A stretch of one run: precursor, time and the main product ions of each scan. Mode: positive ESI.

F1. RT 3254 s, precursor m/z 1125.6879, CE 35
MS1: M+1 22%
strong (>30%): 1067.6097 1066.6150
medium (5-30%): 1107.6147 1106.6326 996.5924
weak (<5%): 995.5936 1097.7501 1039.6840 1096.5862 1038.8042

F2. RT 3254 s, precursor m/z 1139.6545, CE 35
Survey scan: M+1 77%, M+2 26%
strong (>30%): 1081.5524 1121.6113
weak (<5%): 1010.4639 1111.7228

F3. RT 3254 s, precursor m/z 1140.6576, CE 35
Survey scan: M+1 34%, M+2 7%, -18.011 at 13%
strong (>30%): 1082.6141 1081.6193 1122.6002
medium (5-30%): 1121.6245
weak (<5%): 1011.6338 1054.6523 1010.5148 1112.5975

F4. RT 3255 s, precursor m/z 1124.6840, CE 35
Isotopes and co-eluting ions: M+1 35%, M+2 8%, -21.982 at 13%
strong (>30%): 1066.6382 1065.7256
medium (5-30%): 1106.6023 1105.6306 995.6055
weak (<5%): 994.6001 1096.6594 1038.6370 1095.5823 1037.6633 1067.6895

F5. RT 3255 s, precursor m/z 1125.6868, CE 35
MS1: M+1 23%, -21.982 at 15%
strong (>30%): 1066.6355 1067.6511
medium (5-30%): 1107.6584 1106.6344 995.6395 996.6096
weak (<5%): 1039.6372 1096.6190 1097.7155 1038.6534

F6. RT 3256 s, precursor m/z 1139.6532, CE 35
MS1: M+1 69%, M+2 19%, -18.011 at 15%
strong (>30%): 1081.5413 1121.6250
weak (<5%): 1010.5002 1111.5496 1053.5970 1082.5590

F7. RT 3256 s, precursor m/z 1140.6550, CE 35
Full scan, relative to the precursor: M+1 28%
strong (>30%): 1082.6018 1081.5884 1122.6284
medium (5-30%): 1121.6274
weak (<5%): 1011.5923 1010.5748 1054.5583 1112.6086

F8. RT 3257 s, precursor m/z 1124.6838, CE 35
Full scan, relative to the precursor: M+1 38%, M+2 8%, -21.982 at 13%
strong (>30%): 1066.6846 1065.7864 1106.6409
medium (5-30%): 1105.6621 995.5647
weak (<5%): 1038.6670 994.5718 1096.6812 1095.6793 864.5487 1067.6069

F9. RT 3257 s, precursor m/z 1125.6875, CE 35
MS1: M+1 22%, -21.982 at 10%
strong (>30%): 1067.6129 1066.5912
medium (5-30%): 1107.6313 1106.6667 996.6000 995.6158
weak (<5%): 1039.5519 1097.6620

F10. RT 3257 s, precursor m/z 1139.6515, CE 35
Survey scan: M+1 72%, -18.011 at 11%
strong (>30%): 1081.6088 1121.5549
weak (<5%): 1010.6969 1111.6140 1082.6375 1053.8229

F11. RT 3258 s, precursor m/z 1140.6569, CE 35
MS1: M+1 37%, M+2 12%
strong (>30%): 1082.6049 1081.5922 1122.6013
medium (5-30%): 1121.6709
weak (<5%): 1011.4978 1112.5312 1054.6115 1010.5784 1053.5824

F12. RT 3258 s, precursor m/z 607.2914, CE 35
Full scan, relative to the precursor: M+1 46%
strong (>30%): 547.2542
medium (5-30%): 395.2758 548.3580 575.2178
weak (<5%): 579.3156

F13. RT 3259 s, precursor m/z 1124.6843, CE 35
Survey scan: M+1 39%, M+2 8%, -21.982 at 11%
strong (>30%): 1066.6201 1065.6458
medium (5-30%): 1106.6312 1105.6726 994.5394 995.6069
weak (<5%): 1096.5612 1038.6631 1037.7229 1095.5663

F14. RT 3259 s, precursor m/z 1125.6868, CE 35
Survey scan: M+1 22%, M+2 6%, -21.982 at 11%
strong (>30%): 1067.5988 1066.5804
medium (5-30%): 1107.6462 1106.5999 996.6118 995.6416
weak (<5%): 1097.6444 1039.7131 1038.7339 1096.5292 1068.5276

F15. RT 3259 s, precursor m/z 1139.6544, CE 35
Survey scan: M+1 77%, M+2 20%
strong (>30%): 1081.5952 1121.5627
weak (<5%): 1010.5398 1082.4744 1053.4989 1111.7230

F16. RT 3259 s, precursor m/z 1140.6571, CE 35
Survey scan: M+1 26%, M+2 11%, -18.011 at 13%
strong (>30%): 1082.5970 1081.5925 1122.6102 1121.5947
weak (<5%): 1010.5800 1011.5574 1054.6298 1112.6125 1053.5605 1111.5973

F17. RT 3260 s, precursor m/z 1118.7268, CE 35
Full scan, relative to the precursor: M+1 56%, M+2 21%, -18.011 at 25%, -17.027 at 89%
strong (>30%): 1091.7482 1090.9060 1075.7849
medium (5-30%): 1008.6494 753.4934 948.5605 1074.2993 779.6465 587.4886 1061.4813 985.6440 693.4930 1007.6553 910.7817 877.3728 911.7197 976.5232 890.6622 1060.6815 592.6138 713.4268 813.5393 585.5011 780.3414 958.5250 839.2507 1020.4485 736.4649

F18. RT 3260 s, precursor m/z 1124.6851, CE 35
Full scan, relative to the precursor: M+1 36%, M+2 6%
strong (>30%): 1066.6469 1065.6857
medium (5-30%): 1106.5985 1105.6588 995.7133 994.6438
weak (<5%): 1096.6736 1038.6538 1037.7166 1095.5862

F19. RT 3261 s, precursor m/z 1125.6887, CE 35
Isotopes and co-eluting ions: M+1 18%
strong (>30%): 1066.5557 1067.6102
medium (5-30%): 1107.6431 1106.5757 995.6094 996.6489
weak (<5%): 1096.5251 1038.6808 1097.6179 1039.6838 864.5215

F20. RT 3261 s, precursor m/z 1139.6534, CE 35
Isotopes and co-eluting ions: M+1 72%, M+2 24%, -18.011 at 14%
strong (>30%): 1081.5717 1121.5645
weak (<5%): 1010.5830 1082.5995 1053.5344 1111.7385

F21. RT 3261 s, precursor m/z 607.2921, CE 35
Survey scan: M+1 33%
strong (>30%): 547.3350
medium (5-30%): 395.2296 548.3156 575.2513
weak (<5%): 579.2817

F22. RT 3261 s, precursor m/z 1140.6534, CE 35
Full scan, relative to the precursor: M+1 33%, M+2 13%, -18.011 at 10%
strong (>30%): 1082.5768 1081.5552 1122.6061
medium (5-30%): 1121.6094
weak (<5%): 1011.5653 1010.4363 1054.5837 1112.6753 1053.5182 1111.5847

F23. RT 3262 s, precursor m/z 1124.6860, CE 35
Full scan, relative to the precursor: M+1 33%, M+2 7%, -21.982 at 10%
strong (>30%): 1066.6892 1065.8179
medium (5-30%): 1106.6366 1105.7434 995.6155 1038.6820
weak (<5%): 994.6978 1096.6367 1067.6086

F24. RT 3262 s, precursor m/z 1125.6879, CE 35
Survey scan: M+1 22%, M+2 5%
strong (>30%): 1067.5883 1066.5970
medium (5-30%): 1107.7021 1106.8149 996.5881
weak (<5%): 995.6285 1039.6682 1097.7874 1068.6952 1096.8621

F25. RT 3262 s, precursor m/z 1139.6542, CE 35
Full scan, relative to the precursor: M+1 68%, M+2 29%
strong (>30%): 1081.5347 1121.6083
weak (<5%): 1010.5713 1053.6403 1111.4971

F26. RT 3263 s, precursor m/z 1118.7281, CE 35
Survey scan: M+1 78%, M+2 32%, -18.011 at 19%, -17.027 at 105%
strong (>30%): 1091.7432 1075.5271 1090.4701 962.7279
medium (5-30%): 877.5951 828.5895 863.5276 1008.4797 782.3311 1034.7502 588.2394 1045.9803 997.2827 958.4803 890.5863 893.7483 914.5668 683.8107 711.8699 980.9443 1013.5146 600.3235 948.6400 886.2646 1074.4563 579.4032
weak (<5%): 819.8145 1101.3578

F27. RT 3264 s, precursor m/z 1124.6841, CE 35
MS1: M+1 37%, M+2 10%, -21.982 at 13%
strong (>30%): 1066.5984 1065.6310
medium (5-30%): 1106.6691 1105.8290 995.6388
weak (<5%): 1096.6014 994.5562 1038.7253 1037.6475 1067.6334

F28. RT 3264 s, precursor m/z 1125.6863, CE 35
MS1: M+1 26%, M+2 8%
strong (>30%): 1067.6407 1066.5958
medium (5-30%): 1107.6487 1106.7761 996.7002
weak (<5%): 1097.6024 995.6981 1039.6445

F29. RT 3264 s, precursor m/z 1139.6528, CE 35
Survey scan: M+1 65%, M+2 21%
strong (>30%): 1081.5570 1121.6169
weak (<5%): 1010.6482 1082.5139 1053.6384

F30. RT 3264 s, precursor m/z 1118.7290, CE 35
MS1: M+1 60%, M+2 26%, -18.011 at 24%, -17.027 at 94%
strong (>30%): 1091.7156
medium (5-30%): 961.8060 1075.6992 1089.7781 962.5359 915.6703 686.4982 587.6605 989.8870 1007.6165 1058.8038 1008.8739 877.7903 1034.4426 976.9581 619.5397 491.2552 1028.7273 722.3922 928.6216 904.5289 943.6970 602.8572 1061.6926 764.3103 914.6228 361.2743 851.3322

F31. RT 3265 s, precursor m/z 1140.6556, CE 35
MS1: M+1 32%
strong (>30%): 1081.5947 1082.6139 1121.5931 1122.6028
weak (<5%): 1010.6034 1011.5863 1111.5518 1053.6377 1054.6771 1112.6111

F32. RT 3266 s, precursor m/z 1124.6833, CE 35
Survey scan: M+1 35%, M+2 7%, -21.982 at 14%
strong (>30%): 1065.6284 1066.6102
medium (5-30%): 1106.6641 1105.6578 994.5161 995.6174
weak (<5%): 1038.5945 1095.6410 1096.6102 863.5586 1037.5900 898.4962

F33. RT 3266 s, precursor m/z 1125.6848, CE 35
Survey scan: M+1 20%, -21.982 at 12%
strong (>30%): 1066.7240 1067.6345
medium (5-30%): 1106.6580 1107.6298 1066.0247 995.7094 996.6040
weak (<5%): 1038.6543 1039.6158 1097.6863 1096.6448 864.5327 899.5590

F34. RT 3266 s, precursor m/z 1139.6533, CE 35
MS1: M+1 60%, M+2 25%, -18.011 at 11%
strong (>30%): 1081.5764 1121.5867
weak (<5%): 1010.6870 1053.5964 1082.6874 1111.5686

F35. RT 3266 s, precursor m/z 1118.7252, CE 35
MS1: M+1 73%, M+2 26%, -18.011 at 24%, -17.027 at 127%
strong (>30%): 1091.6245 1008.5565 1090.5056 782.7880 828.6774
medium (5-30%): 1075.6489 882.6678 933.5486 1060.6738 910.5516 862.8846 1047.4775 1063.1550 930.7955 879.5862 763.4101 958.4763 921.4983 924.5594 734.6453 866.3401 721.2410 617.5685 877.3970 970.6584 914.3251 688.8170 748.5267

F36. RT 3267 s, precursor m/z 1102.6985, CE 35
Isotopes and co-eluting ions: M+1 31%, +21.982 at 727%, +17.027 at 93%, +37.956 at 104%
strong (>30%): 666.2992 665.2536 1084.6111 648.2610 486.2651
medium (5-30%): 1044.3884 647.1616 485.2251 892.4236 891.5941 971.5284 487.2808 1083.6421 339.2319 608.3932 1074.4595 607.2673 893.3644 989.5641 598.5865
weak (<5%): 357.0507 1075.7576 746.4238 504.2232 874.3851 505.2394 633.2657 515.2095

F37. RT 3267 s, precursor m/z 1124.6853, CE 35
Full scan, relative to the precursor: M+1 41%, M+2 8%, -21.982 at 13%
strong (>30%): 1066.6445 1065.6718
medium (5-30%): 1106.6340 1105.6431 994.5959 995.5896 1096.5833
weak (<5%): 1038.6259 1037.6599 1095.5917 864.5713

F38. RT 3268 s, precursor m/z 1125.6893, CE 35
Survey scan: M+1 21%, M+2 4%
strong (>30%): 1067.6619 1066.8689
medium (5-30%): 1107.6821 1106.7611 1066.0121 996.7224 1039.5833
weak (<5%): 1097.7908 995.5679 864.5304 865.5066 1068.6401

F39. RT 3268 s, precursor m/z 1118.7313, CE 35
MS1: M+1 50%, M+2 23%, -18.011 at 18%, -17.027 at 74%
strong (>30%): 1089.6804 1008.5085 1091.6064 1090.6348 1075.6112 722.6066 962.6478 1023.6611
medium (5-30%): 877.5660 587.1933 1060.5879 684.8656 1082.3851 858.6361 673.5511 930.7152 866.5836 828.8359 602.1744 1012.8706 743.3993 665.3840 816.6827 1033.6036 382.0418 1032.3789 579.2289 910.6143

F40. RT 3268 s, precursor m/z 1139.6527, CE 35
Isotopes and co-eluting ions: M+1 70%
strong (>30%): 1081.5958 1121.5896
medium (5-30%): 1080.9590
weak (<5%): 1010.6047 1053.5233 1111.5739

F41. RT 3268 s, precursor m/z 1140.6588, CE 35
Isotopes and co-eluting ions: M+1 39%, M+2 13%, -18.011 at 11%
strong (>30%): 1082.5916 1081.6187 1122.6461 1121.6147
weak (<5%): 1011.5776 1010.5818 1054.6501 1111.6289 1112.5883 1053.5189

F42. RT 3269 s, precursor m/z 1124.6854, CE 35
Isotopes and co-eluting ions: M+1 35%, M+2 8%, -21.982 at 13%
strong (>30%): 1066.6375
medium (5-30%): 1065.6969 1106.6978 995.5586 1105.7750
weak (<5%): 1096.7178 994.5967 1038.7870 1037.9708

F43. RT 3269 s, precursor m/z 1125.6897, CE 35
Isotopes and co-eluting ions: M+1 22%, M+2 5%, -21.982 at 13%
strong (>30%): 1067.6964 1066.7883 1107.6570
medium (5-30%): 1106.5889 1066.0685 995.6998 996.6467
weak (<5%): 1096.6318 1097.7324 1039.7141 1038.6118 1063.7001 864.5228 865.5640

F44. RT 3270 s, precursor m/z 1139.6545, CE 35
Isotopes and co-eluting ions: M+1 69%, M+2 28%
strong (>30%): 1081.5930 1121.5823
weak (<5%): 1010.4897 1111.6146 1053.5972

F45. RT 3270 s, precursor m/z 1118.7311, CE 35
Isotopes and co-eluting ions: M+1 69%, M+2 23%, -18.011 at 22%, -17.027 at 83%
strong (>30%): 1091.5598 962.4928 1008.6564
medium (5-30%): 1061.3793 877.4934 799.2263 736.4602 1007.5569 915.7511 851.4469 1089.5438 852.4762 914.3679 910.5859 810.3441 693.6084 887.6379 1075.7836 718.8455 881.5684 992.8591 964.8024 816.7206 588.7585 906.4568 919.7605 485.1254 875.5316

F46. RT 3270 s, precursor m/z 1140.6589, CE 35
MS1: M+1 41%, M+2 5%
strong (>30%): 1082.6351 1081.7180 1122.5791
medium (5-30%): 1121.5889
weak (<5%): 1011.5736 1112.6868 1054.7390 1010.5767

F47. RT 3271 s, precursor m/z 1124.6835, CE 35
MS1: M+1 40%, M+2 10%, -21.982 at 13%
strong (>30%): 1066.6311 1065.6276
medium (5-30%): 1106.7114 1105.7843 995.6666
weak (<5%): 1038.6411 1096.6785 994.5669 1067.7638

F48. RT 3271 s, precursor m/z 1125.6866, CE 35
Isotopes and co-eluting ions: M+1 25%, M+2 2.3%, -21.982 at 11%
strong (>30%): 1067.6172 1066.6560
medium (5-30%): 1107.7202 1106.5967 1065.9363 996.6653
weak (<5%): 995.5286 1039.6733 1097.6292

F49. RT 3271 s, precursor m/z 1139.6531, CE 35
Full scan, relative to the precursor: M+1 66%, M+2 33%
strong (>30%): 1081.5856 1121.5964
weak (<5%): 1010.5505 1053.5732 1082.4899 1111.6755

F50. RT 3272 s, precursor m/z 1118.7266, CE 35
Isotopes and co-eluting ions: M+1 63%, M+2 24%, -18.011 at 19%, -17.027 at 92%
strong (>30%): 1089.3427 962.6692 1091.6049 1008.5106 606.4900 750.3926 636.3912
medium (5-30%): 1075.7805 876.3700 779.4384 948.5560 1060.2935 768.8779 895.2433 722.5319 816.4124 814.3013 1074.8684 835.7852 883.7905 401.2453 753.4030 833.3850 593.2070 525.7180 764.3124 1090.7688 602.5624

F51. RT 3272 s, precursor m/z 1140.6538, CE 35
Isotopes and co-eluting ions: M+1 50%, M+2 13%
strong (>30%): 1082.5989 1081.6218 1122.5996 1121.6184
weak (<5%): 1054.6733 1011.5287 1112.5974 1010.5647 1053.5708

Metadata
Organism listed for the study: Brassica oleracea var. capitata
Instrument: LTQ-FT (Thermo Fisher Scientific)
This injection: tissue: leaf; cultivar: K7-705; organism: Brassica oleracea var. capitata
Title: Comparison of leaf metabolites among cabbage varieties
